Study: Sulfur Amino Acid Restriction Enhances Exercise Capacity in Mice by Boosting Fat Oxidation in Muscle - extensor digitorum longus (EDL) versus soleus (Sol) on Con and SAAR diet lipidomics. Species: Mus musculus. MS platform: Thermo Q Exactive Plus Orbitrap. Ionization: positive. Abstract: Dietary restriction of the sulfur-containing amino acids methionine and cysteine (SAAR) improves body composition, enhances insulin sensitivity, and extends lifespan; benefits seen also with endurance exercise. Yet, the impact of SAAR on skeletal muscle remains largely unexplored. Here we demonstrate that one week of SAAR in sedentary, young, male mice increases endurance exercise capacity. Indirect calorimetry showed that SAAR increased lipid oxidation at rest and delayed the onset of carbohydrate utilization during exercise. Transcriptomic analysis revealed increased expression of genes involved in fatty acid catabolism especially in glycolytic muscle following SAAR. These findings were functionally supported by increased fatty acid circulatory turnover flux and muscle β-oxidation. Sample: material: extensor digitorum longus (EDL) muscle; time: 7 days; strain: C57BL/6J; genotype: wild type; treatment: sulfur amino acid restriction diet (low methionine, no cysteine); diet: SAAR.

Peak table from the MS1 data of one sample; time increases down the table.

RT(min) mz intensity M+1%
19.26 547.545 1.4e5 -
19.26 964.833 1.0e5 -
19.26 564.429 9.5e4 -
19.26 868.551 8.9e4 -
19.26 604.406 7.9e4 -
19.29 702.212 8.5e4 -
19.31 754.765 1.2e5 -
19.31 550.628 1.1e5 -
19.31 886.786 9.4e4 -
19.31 492.317 9.4e4 -
19.33 838.785 1.4e5 -
19.33 602.587 1.3e5 -
19.33 679.635 9.1e4 -
19.33 719.621 8.6e4 -
19.33 430.258 8.4e4 -
19.33 304.299 8.2e4 -
19.36 790.874 1.2e5 -
19.36 529.439 1.0e5 -
19.36 922.806 9.1e4 -
19.36 790.589 7.8e4 -
19.38 956.856 1.1e5 -
19.38 573.488 1.1e5 -
19.38 299.164 9.0e4 -
19.38 678.254 7.5e4 -
19.40 850.786 3.2e5 -
19.40 882.754 1.5e5 -
19.40 912.802 1.3e5 -
19.40 772.613 1.0e5 -
19.40 502.337 9.6e4 -
19.40 684.578 9.5e4 -
19.40 791.707 8.9e4 -
19.40 799.678 8.3e4 -
19.40 494.332 7.6e4 -
19.40 453.224 7.3e4 -
19.43 815.779 1.1e5 -
19.43 419.226 1.1e5 -
19.43 576.374 8.7e4 -
19.45 552.571 1.7e5 -
19.45 979.794 1.6e5 70
19.45 521.457 1.1e5 -
19.45 620.519 9.2e4 -
19.45 564.374 8.5e4 -
19.45 420.295 8.4e4 -
19.47 788.752 3.4e5 -
19.47 579.590 2.5e5 -
19.47 533.403 1.3e5 -
19.47 599.504 1.1e5 -
19.47 707.605 1.1e5 -
19.47 420.246 1.0e5 -
19.47 444.331 8.9e4 -
19.50 968.770 2.2e5 73
19.50 892.796 1.3e5 -
19.50 965.911 9.1e4 -
19.52 535.545 1.4e5 -
19.52 906.839 1.3e5 -
19.52 488.321 1.1e5 -
19.52 546.363 1.0e5 -
19.52 752.074 9.2e4 -
19.52 534.451 8.4e4 -
19.54 561.560 2.2e5 49
19.54 547.472 1.8e5 -
19.54 550.491 1.1e5 -
19.54 853.804 1.1e5 -
19.54 272.185 1.0e5 -
19.54 352.321 1.0e5 -
19.57 911.781 2.2e5 -
19.57 344.227 1.1e5 -
19.57 804.717 1.1e5 -
19.57 701.025 8.0e4 -
19.59 960.822 1.2e5 -
19.61 970.784 1.9e5 -
19.61 604.602 1.9e5 -
19.61 918.811 1.9e5 75
19.61 516.208 1.2e5 -
19.61 566.587 1.0e5 -
19.61 934.785 9.0e4 -
19.64 573.487 2.8e5 -
19.64 549.560 1.2e5 -
19.64 478.301 1.0e5 -
19.64 664.643 8.4e4 -
19.66 921.615 1.1e5 -
19.66 768.783 1.0e5 -
19.66 327.201 9.3e4 -
19.68 937.796 2.3e5 84
19.68 928.796 1.6e5 -
19.68 779.593 1.4e5 -
19.68 653.674 1.2e5 -
19.68 578.389 1.1e5 -
19.68 460.290 1.1e5 -
19.68 564.373 9.6e4 -
19.68 757.701 9.3e4 -
19.68 500.337 8.7e4 -
19.68 792.736 8.1e4 -
19.68 660.353 7.6e4 -
19.71 944.827 2.2e5 75
19.71 576.506 1.4e5 -
19.71 304.299 1.0e5 -
19.71 446.289 9.3e4 -
19.71 667.690 8.4e4 -
19.73 852.801 1.8e5 -
